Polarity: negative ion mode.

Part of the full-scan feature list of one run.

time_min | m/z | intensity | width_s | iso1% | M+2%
1.35 | 337.076 | 1.5e2 | 5 | - | -
1.45 | 359.994 | 1.9e2 | 8 | - | -
1.45 | 307.075 | 9.5e1 | 6 | - | -
1.45 | 143.044 | 8.2e1 | 9 | 9 | -
1.45 | 128.034 | 7.2e1 | 8 | - | -
1.46 | 358.986 | 2.3e2 | 5 | - | -
1.46 | 272.085 | 2.0e2 | 8 | - | -
1.46 | 666.068 | 2.0e2 | 6 | 54 | -
1.46 | 307.079 | 1.2e2 | 8 | - | -
1.46 | 210.086 | 6.5e1 | 9 | - | -
1.48 | 344.030 | 2.0e2 | 9 | - | -
1.48 | 254.076 | 1.2e2 | 7 | - | -
1.49 | 306.072 | 6.8e2 | 8 | - | -
1.50 | 358.989 | 2.2e2 | 4 | - | -
1.56 | 540.051 | 3.3e2 | 7 | 18 | 9
1.63 | 436.038 | 2.9e2 | 8 | 19 | -
1.72 | 515.939 | 6.7e1 | 5 | 18 | -
1.72 | 358.024 | 6.3e1 | 8 | - | -
1.73 | 128.034 | 7.4e1 | 9 | - | -
1.83 | 330.121 | 6.2e1 | 4 | - | -
1.87 | 763.209 | 1.7e2 | 5 | 35 | -
1.89 | 611.137 | 1.5e3 | 4 | 27 | 16
1.89 | 664.054 | 1.7e2 | 4 | - | -
1.89 | 665.059 | 1.6e2 | 4 | - | -
1.89 | 649.095 | 9.8e1 | 4 | - | -
1.89 | 306.073 | 6.8e1 | 7 | - | -
1.90 | 344.037 | 5.9e1 | 3 | - | -
1.92 | 513.140 | 1.8e2 | 4 | 28 | -
1.98 | 645.181 | 1.6e2 | 4 | 27 | -
1.98 | 763.210 | 1.5e2 | 3 | 37 | -
1.98 | 515.157 | 1.4e2 | 4 | - | -
2.01 | 647.201 | 1.7e2 | 3 | - | -
2.11 | 645.188 | 1.0e2 | 4 | - | -
2.22 | 303.073 | 7.5e1 | 3 | - | -
2.24 | 500.141 | 8.5e1 | 5 | - | -
2.32 | 536.108 | 7.6e2 | 4 | 24 | 14
2.32 | 589.022 | 9.5e1 | 2 | - | -
2.33 | 590.034 | 5.9e1 | 4 | - | -
2.39 | 464.068 | 2.4e2 | 4 | - | -
2.40 | 481.056 | 2.3e2 | 3 | - | -
2.41 | 224.053 | 3.5e2 | 3 | - | -
2.41 | 163.039 | 9.8e1 | 3 | - | -
2.44 | 208.060 | 1.1e2 | 2 | - | -
2.46 | 303.071 | 2.1e2 | 2 | - | -
2.58 | 407.030 | 1.7e3 | 4 | - | -
2.58 | 408.021 | 1.6e3 | 4 | - | -
2.58 | 865.978 | 2.7e2 | 3 | 40 | -
2.58 | 479.040 | 2.5e2 | 3 | - | -
2.58 | 409.036 | 2.4e2 | 3 | - | -
2.58 | 463.046 | 2.3e2 | 4 | - | -
2.58 | 813.062 | 1.6e2 | 2 | - | -
2.58 | 485.986 | 1.4e2 | 3 | - | -
2.58 | 835.050 | 1.3e2 | 3 | 32 | -
2.58 | 851.021 | 1.0e2 | 3 | - | -
2.58 | 406.507 | 6.9e1 | 2 | - | -
2.59 | 504.946 | 1.9e2 | 4 | - | -
2.59 | 410.030 | 1.0e2 | 4 | - | -
2.59 | 259.013 | 6.9e1 | 3 | - | -
2.60 | 422.023 | 4.5e2 | 4 | 17 | 17
2.60 | 477.026 | 1.3e2 | 4 | - | -
2.66 | 315.063 | 1.1e3 | 3 | - | -
2.66 | 382.097 | 6.7e1 | 4 | - | -
2.67 | 374.055 | 2.2e2 | 3 | 17 | -
2.67 | 322.095 | 1.1e2 | 4 | 21 | -
2.67 | 413.989 | 9.1e1 | 3 | - | -
2.76 | 138.054 | 9.8e1 | 3 | - | -
2.87 | 479.087 | 3.5e2 | 3 | - | -
2.87 | 480.083 | 3.1e2 | 3 | 20 | -
2.87 | 197.045 | 8.6e1 | 2 | - | -
2.87 | 353.096 | 7.3e1 | 3 | - | -
2.87 | 577.000 | 6.9e1 | 3 | - | -
2.94 | 447.113 | 6.9e1 | 3 | - | -
2.97 | 727.188 | 2.5e2 | 4 | 32 | -
2.98 | 728.182 | 8.2e1 | 3 | - | -
3.13 | 420.040 | 1.0e3 | 3 | - | -
3.13 | 436.037 | 3.4e2 | 3 | 18 | 21
3.13 | 306.076 | 1.0e2 | 3 | - | -
3.13 | 390.130 | 6.9e1 | 3 | - | -
3.15 | 508.093 | 3.0e2 | 4 | 20 | -
3.15 | 323.131 | 7.9e1 | 3 | - | -
3.20 | 285.058 | 3.5e2 | 2 | - | -
3.21 | 161.079 | 1.9e2 | 3 | - | -
3.23 | 203.082 | 6.1e1 | 3 | - | -
3.27 | 267.088 | 6.4e1 | 3 | - | -
3.31 | 551.174 | 1.5e2 | 4 | 32 | -
3.31 | 343.067 | 1.0e2 | 2 | - | -
3.38 | 493.091 | 2.5e3 | 2 | - | -
3.38 | 494.097 | 2.3e3 | 3 | - | -
3.38 | 993.071 | 2.8e2 | 3 | - | -
3.38 | 1487.197 | 7.9e1 | 3 | - | -
3.39 | 449.027 | 2.6e3 | 2 | - | -
3.39 | 940.160 | 7.8e2 | 3 | 38 | 33
3.39 | 428.102 | 4.1e2 | 3 | 19 | 16
3.39 | 527.009 | 3.6e2 | 3 | 25 | 20
3.39 | 1441.139 | 1.6e2 | 2 | 130 | 89
3.39 | 463.049 | 1.5e2 | 4 | - | -
3.39 | 1397.095 | 1.5e2 | 3 | 87 | 89
3.39 | 496.102 | 1.2e2 | 4 | - | -
3.39 | 995.078 | 1.2e2 | 4 | 50 | -
3.39 | 248.845 | 7.8e1 | 4 | - | -
3.39 | 545.020 | 7.4e1 | 4 | - | -
3.39 | 978.112 | 6.6e1 | 4 | - | -
3.40 | 447.687 | 1.5e3 | 3 | - | -
3.40 | 447.548 | 7.9e2 | 3 | - | -
3.40 | 815.153 | 7.7e2 | 4 | 41 | 23
3.40 | 895.111 | 6.7e2 | 3 | 40 | 30
3.40 | 948.025 | 5.4e2 | 3 | 44 | 29
3.40 | 450.046 | 4.2e2 | 5 | - | -
3.40 | 479.043 | 3.2e2 | 5 | 23 | 19
3.40 | 917.091 | 2.4e2 | 3 | 38 | 69
3.40 | 1024.167 | 1.3e2 | 3 | - | -
3.40 | 241.002 | 1.3e2 | 2 | - | -
3.40 | 1396.105 | 9.4e1 | 3 | - | -
3.40 | 388.072 | 9.2e1 | 4 | - | -
3.40 | 445.035 | 8.8e1 | 4 | - | -
3.40 | 274.990 | 8.4e1 | 3 | - | -
3.40 | 205.042 | 6.4e1 | 3 | - | -
3.40 | 1401.097 | 6.3e1 | 3 | - | -
3.40 | 862.195 | 5.8e1 | 4 | - | -
3.41 | 259.012 | 1.5e2 | 3 | - | -
3.41 | 933.076 | 1.0e2 | 3 | 51 | 49
3.41 | 1047.006 | 7.8e1 | 3 | 54 | -
3.42 | 546.978 | 7.2e1 | 5 | - | -
3.43 | 451.051 | 2.2e2 | 6 | - | -
3.44 | 385.117 | 6.5e1 | 3 | - | -
3.45 | 223.060 | 2.3e2 | 4 | - | -
3.50 | 267.087 | 6.4e1 | 3 | - | -
3.52 | 388.072 | 3.6e2 | 4 | 17 | -
3.54 | 446.114 | 1.2e2 | 3 | - | -
3.56 | 756.209 | 7.6e1 | 3 | - | -
3.70 | 508.096 | 1.2e2 | 3 | - | -
3.70 | 247.058 | 7.9e1 | 2 | - | -
3.75 | 739.202 | 2.4e3 | 3 | 38 | 11
3.75 | 839.135 | 1.0e2 | 3 | - | -
3.75 | 1133.306 | 9.2e1 | 4 | 52 | -
3.83 | 860.122 | 1.0e2 | 4 | - | -
3.84 | 386.112 | 1.2e3 | 3 | - | -
3.84 | 205.043 | 1.2e3 | 3 | - | -
3.84 | 223.057 | 1.0e3 | 4 | - | -
3.84 | 824.139 | 6.8e2 | 3 | 52 | -
3.84 | 247.059 | 5.1e2 | 4 | - | -
3.84 | 530.034 | 4.6e2 | 4 | 55 | 14
3.84 | 1210.267 | 3.3e2 | 3 | 78 | -
3.84 | 871.155 | 3.0e2 | 3 | 43 | 42
3.84 | 387.120 | 2.7e2 | 3 | - | -
3.84 | 206.054 | 2.3e2 | 4 | - | -
3.84 | 265.073 | 1.9e2 | 3 | - | -
3.84 | 325.092 | 1.8e2 | 3 | - | -
3.84 | 164.046 | 1.7e2 | 4 | - | -
3.84 | 224.064 | 1.5e2 | 4 | - | -
3.84 | 769.216 | 1.4e2 | 3 | 47 | -
3.84 | 607.166 | 9.1e1 | 3 | - | -
3.84 | 427.104 | 8.6e1 | 3 | - | -
3.84 | 861.138 | 8.6e1 | 4 | - | -
3.84 | 795.194 | 8.5e1 | 3 | - | -
3.84 | 295.084 | 8.3e1 | 4 | - | -
3.84 | 1213.287 | 8.0e1 | 3 | - | -
3.84 | 526.039 | 5.8e1 | 4 | - | -
3.85 | 190.023 | 3.2e2 | 4 | 13 | -
3.85 | 551.172 | 1.1e2 | 5 | - | -
3.85 | 295.077 | 8.9e1 | 4 | - | -
3.85 | 248.066 | 7.3e1 | 5 | - | -
3.85 | 509.975 | 6.7e1 | 4 | - | -
3.85 | 533.029 | 6.0e1 | 4 | - | -
3.85 | 822.141 | 5.8e1 | 4 | 73 | -
3.88 | 593.150 | 1.7e2 | 4 | 30 | -
3.88 | 468.147 | 1.5e2 | 3 | - | -
3.88 | 431.190 | 8.9e1 | 2 | - | -
3.88 | 477.184 | 7.5e1 | 2 | - | -
3.89 | 232.072 | 2.0e2 | 4 | - | -
3.89 | 233.069 | 1.1e2 | 4 | - | -
3.92 | 479.060 | 8.8e2 | 2 | 18 | 38
3.92 | 509.052 | 2.3e2 | 4 | 28 | 26
3.92 | 873.160 | 2.0e2 | 4 | 43 | -
3.92 | 493.056 | 1.9e2 | 4 | - | -
3.92 | 575.978 | 1.8e2 | 4 | - | -
3.92 | 861.170 | 1.1e2 | 3 | 40 | -
3.95 | 506.119 | 2.4e2 | 3 | 27 | -
3.96 | 389.124 | 1.9e2 | 3 | - | -
3.97 | 551.167 | 7.8e1 | 4 | - | -
3.97 | 385.107 | 1.3e3 | 4 | 26 | -
3.97 | 549.079 | 6.5e1 | 6 | - | -
3.98 | 609.142 | 7.4e2 | 3 | 30 | -
3.98 | 205.047 | 4.3e2 | 4 | - | -
3.98 | 223.058 | 3.5e2 | 3 | - | -
3.98 | 247.060 | 1.6e2 | 3 | - | -
3.98 | 825.151 | 1.2e2 | 3 | - | -
3.98 | 473.999 | 7.2e1 | 2 | - | -
3.98 | 206.055 | 7.2e1 | 4 | - | -
3.98 | 164.046 | 6.8e1 | 4 | - | -
3.99 | 519.180 | 1.7e2 | 4 | - | -
3.99 | 190.026 | 8.3e1 | 3 | - | -
3.99 | 325.088 | 5.9e1 | 5 | - | -
4.00 | 519.186 | 1.9e2 | 3 | - | -
4.00 | 681.234 | 1.5e2 | 3 | - | -
4.03 | 431.189 | 3.4e2 | 3 | 20 | -
4.03 | 433.205 | 8.9e1 | 3 | - | -
4.03 | 193.050 | 9.0e1 | 5 | - | -
4.04 | 369.079 | 4.0e2 | 3 | 23 | -
4.08 | 474.107 | 8.2e1 | 3 | - | -
4.10 | 755.202 | 7.6e1 | 5 | - | -
4.13 | 533.165 | 7.1e1 | 4 | - | -
4.15 | 648.157 | 2.3e2 | 5 | 57 | -
4.15 | 1341.338 | 2.3e2 | 4 | 61 | 28
4.16 | 1342.337 | 1.3e2 | 4 | 49 | -
4.16 | 649.158 | 6.2e1 | 4 | - | -
4.17 | 369.083 | 1.9e2 | 3 | - | -
4.17 | 460.130 | 1.4e2 | 4 | 24 | -
4.26 | 593.142 | 2.9e3 | 4 | 30 | -
4.27 | 322.091 | 1.7e2 | 3 | 20 | -
4.27 | 692.067 | 1.4e2 | 4 | 67 | 23
4.27 | 646.062 | 1.0e2 | 3 | 52 | -
4.34 | 623.162 | 1.5e2 | 4 | 34 | -
4.37 | 753.220 | 1.7e2 | 4 | 39 | -
4.39 | 475.171 | 1.0e2 | 3 | - | -
4.40 | 402.089 | 7.2e1 | 3 | - | -
4.45 | 329.135 | 7.2e1 | 2 | - | -
4.47 | 813.316 | 1.3e2 | 4 | 52 | -
4.47 | 798.325 | 7.3e1 | 4 | - | -
4.51 | 480.055 | 2.2e3 | 4 | 25 | 16
4.51 | 575.980 | 1.5e2 | 4 | - | -
4.51 | 578.984 | 8.4e1 | 4 | - | -
4.51 | 543.052 | 6.8e1 | 5 | - | -
4.52 | 477.048 | 3.4e3 | 3 | - | -
4.52 | 478.060 | 9.1e2 | 4 | - | -
4.52 | 447.048 | 8.1e2 | 3 | - | -
4.52 | 479.059 | 6.2e2 | 4 | - | -
4.52 | 448.059 | 4.0e2 | 5 | - | -
4.52 | 509.053 | 1.6e2 | 3 | - | -
4.52 | 449.053 | 1.4e2 | 4 | - | -
4.52 | 446.041 | 9.5e2 | 3 | - | -
4.53 | 464.071 | 9.5e1 | 5 | - | -
4.56 | 510.048 | 1.2e2 | 4 | - | -
4.57 | 431.189 | 5.3e2 | 3 | 22 | 7
4.57 | 530.106 | 2.5e2 | 3 | - | -
4.57 | 485.109 | 1.0e2 | 3 | - | -
4.57 | 510.055 | 9.1e1 | 5 | - | -
4.57 | 824.284 | 6.1e1 | 3 | - | -
4.61 | 577.144 | 3.9e3 | 3 | - | -
4.61 | 578.156 | 1.3e3 | 4 | 22 | 5
4.62 | 676.072 | 2.6e2 | 4 | - | -
4.62 | 677.076 | 1.9e2 | 4 | 30 | 28
4.66 | 565.190 | 1.3e2 | 4 | - | -
4.69 | 329.139 | 1.8e2 | 4 | - | -
4.69 | 521.201 | 1.7e2 | 4 | 31 | -
4.69 | 620.118 | 6.9e1 | 3 | - | -
4.74 | 454.022 | 7.3e1 | 3 | - | -
4.79 | 533.160 | 9.0e1 | 6 | - | -
4.79 | 717.269 | 7.1e1 | 9 | - | -
4.80 | 562.059 | 1.5e2 | 4 | - | -
4.80 | 463.142 | 1.2e2 | 4 | 22 | -
4.87 | 455.998 | 1.3e2 | 6 | - | -
4.87 | 193.050 | 6.3e1 | 5 | - | -
4.88 | 483.991 | 2.5e2 | 6 | - | -
4.88 | 768.036 | 1.1e2 | 9 | - | -
4.88 | 510.189 | 1.1e2 | 4 | - | -
4.90 | 732.056 | 2.5e3 | 4 | 60 | 18
4.90 | 339.070 | 1.4e3 | 3 | 17 | -
4.90 | 224.063 | 7.7e2 | 5 | - | -
4.90 | 703.108 | 5.7e2 | 5 | 38 | -
4.90 | 438.986 | 5.5e2 | 5 | 28 | -
4.90 | 179.068 | 4.4e2 | 5 | - | -
4.90 | 436.966 | 1.8e2 | 6 | - | -
4.90 | 165.051 | 1.5e2 | 5 | - | -
4.90 | 440.969 | 1.4e2 | 5 | - | -
4.90 | 737.064 | 1.2e2 | 5 | 49 | 57
4.90 | 649.176 | 9.6e1 | 8 | - | -
4.90 | 1072.142 | 9.5e1 | 5 | - | -
4.90 | 163.038 | 9.1e1 | 4 | - | -
4.90 | 309.104 | 8.7e1 | 4 | - | -
4.90 | 748.055 | 6.4e1 | 5 | - | -
4.90 | 164.040 | 9.3e2 | 3 | - | -
4.90 | 133.012 | 8.2e2 | 9 | - | -
4.90 | 679.144 | 7.7e2 | 3 | 31 | -
4.90 | 208.034 | 4.9e2 | 5 | - | -
4.90 | 731.053 | 4.2e2 | 9 | - | -
4.90 | 735.069 | 3.6e2 | 4 | - | -
4.90 | 115.002 | 3.4e2 | 5 | 8 | -
4.90 | 701.124 | 2.9e2 | 4 | 47 | -
4.90 | 223.415 | 2.8e2 | 4 | - | -
4.90 | 149.022 | 2.2e2 | 5 | 11 | -
4.90 | 741.063 | 2.0e2 | 5 | 49 | 67
4.90 | 225.060 | 1.9e2 | 2 | - | -
4.90 | 1073.144 | 1.7e2 | 4 | 47 | 59
4.90 | 1070.124 | 1.2e2 | 4 | 84 | -
4.90 | 223.511 | 1.2e2 | 3 | - | -
4.90 | 711.139 | 1.0e2 | 3 | - | -
4.90 | 338.063 | 9.6e1 | 5 | - | -
4.90 | 239.057 | 8.4e1 | 4 | - | -
4.90 | 396.972 | 8.4e1 | 6 | - | -
4.90 | 745.061 | 8.0e1 | 6 | - | -
4.90 | 147.044 | 7.8e1 | 5 | - | -
4.90 | 207.028 | 7.2e1 | 4 | - | -
4.91 | 677.127 | 2.9e3 | 4 | 36 | -
4.91 | 427.099 | 6.6e2 | 8 | 24 | -
4.91 | 222.052 | 2.5e2 | 5 | - | -
4.91 | 517.135 | 2.4e2 | 4 | 28 | -
4.91 | 401.124 | 2.1e2 | 5 | 27 | -
4.91 | 561.123 | 1.4e2 | 4 | 36 | -
4.91 | 728.061 | 1.3e2 | 5 | - | -
4.91 | 178.062 | 9.9e1 | 4 | - | -
4.91 | 209.045 | 9.6e1 | 4 | - | -
4.91 | 665.134 | 9.5e1 | 4 | - | -
4.91 | 695.136 | 8.7e1 | 5 | 44 | 30
4.91 | 807.306 | 7.3e1 | 5 | - | -
4.91 | 421.988 | 6.4e1 | 4 | - | -
4.91 | 166.061 | 6.1e1 | 4 | - | -
4.92 | 730.048 | 5.2e2 | 10 | - | -
4.92 | 445.111 | 1.4e2 | 9 | 28 | -
4.92 | 392.972 | 1.3e2 | 5 | - | -
4.92 | 357.134 | 6.5e1 | 4 | 22 | -
4.92 | 342.106 | 6.1e1 | 4 | - | -
4.93 | 465.933 | 1.1e2 | 9 | - | -
4.96 | 577.154 | 9.8e1 | 4 | - | -
4.98 | 164.043 | 6.5e2 | 5 | - | -
4.98 | 701.113 | 1.8e2 | 5 | - | -
4.98 | 392.977 | 1.2e2 | 5 | - | -
4.98 | 741.056 | 8.6e1 | 3 | - | -
4.98 | 420.985 | 8.4e1 | 5 | - | -
4.99 | 525.998 | 1.1e2 | 3 | - | -
4.99 | 439.979 | 6.7e1 | 3 | - | -
4.99 | 716.034 | 5.9e1 | 3 | - | -
5.00 | 463.935 | 1.5e2 | 9 | - | -
5.01 | 1179.296 | 9.1e1 | 5 | - | -
5.07 | 357.134 | 2.0e2 | 5 | 28 | -
5.07 | 519.189 | 8.0e1 | 3 | - | -
5.12 | 678.132 | 7.9e1 | 7 | - | -
5.13 | 469.201 | 7.6e1 | 2 | - | -
5.26 | 501.160 | 7.6e1 | 4 | 30 | -
5.28 | 462.086 | 1.2e3 | 6 | 22 | 19
5.28 | 478.085 | 6.2e2 | 5 | 19 | -
5.28 | 500.155 | 6.3e1 | 3 | - | -
5.36 | 837.321 | 7.1e1 | 5 | 46 | -
5.37 | 821.322 | 8.2e1 | 5 | 47 | 21
5.42 | 500.157 | 9.2e1 | 5 | 42 | -
5.43 | 223.057 | 6.1e1 | 3 | - | -
5.44 | 591.165 | 1.4e3 | 5 | 34 | 9
5.44 | 736.091 | 9.5e1 | 5 | 34 | -
5.45 | 691.088 | 1.1e2 | 5 | - | -
5.61 | 116.927 | 6.5e1 | 43 | - | -
5.72 | 508.100 | 8.9e1 | 6 | - | -
5.73 | 543.164 | 6.1e1 | 5 | 36 | -
5.74 | 223.061 | 6.5e1 | 6 | - | -
5.75 | 591.167 | 9.1e2 | 6 | 29 | 8
5.75 | 592.171 | 2.7e2 | 7 | 27 | -
5.75 | 736.086 | 8.3e1 | 6 | - | -
5.76 | 367.102 | 6.2e1 | 6 | - | -
5.94 | 519.320 | 6.1e1 | 6 | - | -
5.99 | 479.113 | 2.7e2 | 5 | - | -
5.99 | 575.023 | 2.5e2 | 6 | 32 | -
5.99 | 480.106 | 1.2e2 | 7 | - | -
6.00 | 477.102 | 1.5e3 | 6 | - | -
6.00 | 478.102 | 1.4e3 | 6 | - | -
6.00 | 494.100 | 2.4e2 | 8 | 23 | 12
6.00 | 476.084 | 4.4e3 | 5 | - | -
6.00 | 492.099 | 1.3e3 | 8 | - | -
6.00 | 529.019 | 6.1e1 | 7 | 27 | -
6.01 | 577.023 | 6.2e1 | 5 | - | -
6.04 | 493.105 | 2.9e2 | 8 | - | -
6.05 | 353.103 | 1.0e2 | 5 | - | -
6.16 | 789.255 | 7.4e1 | 3 | - | -
6.19 | 591.169 | 1.8e2 | 23 | 33 | -
6.19 | 551.173 | 1.2e2 | 6 | 28 | -
6.20 | 789.266 | 7.8e1 | 8 | - | -
6.27 | 519.323 | 6.3e1 | 9 | - | -
8.94 | 530.082 | 8.6e1 | 5 | 31 | -
9.06 | 530.088 | 6.9e1 | 20 | - | -
9.28 | 170.833 | 6.4e1 | 32 | - | -
9.39 | 197.810 | 6.6e1 | 4 | - | -
9.49 | 197.807 | 6.8e1 | 10 | - | -
9.64 | 197.811 | 6.1e1 | 5 | - | -
9.83 | 197.811 | 6.7e1 | 6 | - | -
9.88 | 197.807 | 7.3e1 | 20 | - | -
9.99 | 195.811 | 7.2e1 | 35 | - | -
10.00 | 197.807 | 7.1e1 | 5 | - | -
10.19 | 160.842 | 6.4e1 | 75 | - | -
10.34 | 195.813 | 6.5e1 | 7 | - | -
10.41 | 162.840 | 6.3e1 | 19 | - | -
10.44 | 197.811 | 7.7e1 | 6 | - | -
10.48 | 197.807 | 8.3e1 | 43 | - | -
10.54 | 170.833 | 6.3e1 | 73 | - | -
10.57 | 195.811 | 6.6e1 | 20 | - | -
10.83 | 197.808 | 8.2e1 | 14 | - | -
10.85 | 162.839 | 6.6e1 | 49 | - | -
10.87 | 160.842 | 7.0e1 | 50 | - | -
10.93 | 172.831 | 6.0e1 | 23 | - | -
11.00 | 197.809 | 8.3e1 | 13 | - | -
11.03 | 195.810 | 7.1e1 | 29 | - | -
11.28 | 197.808 | 8.3e1 | 13 | - | -
11.39 | 197.805 | 8.2e1 | 6 | - | -
11.49 | 160.841 | 6.2e1 | 19 | - | -
11.59 | 172.832 | 6.1e1 | 30 | - | -
11.62 | 162.839 | 6.8e1 | 30 | - | -
11.81 | 197.808 | 8.7e1 | 24 | - | -
11.96 | 197.807 | 8.2e1 | 54 | - | -
12.00 | 172.830 | 7.4e1 | 9 | - | -
12.18 | 168.836 | 6.2e1 | 49 | - | -
12.18 | 195.810 | 6.1e1 | 9 | - | -
12.29 | 160.843 | 5.9e1 | 66 | - | -
12.35 | 197.809 | 6.0e1 | 5 | - | -
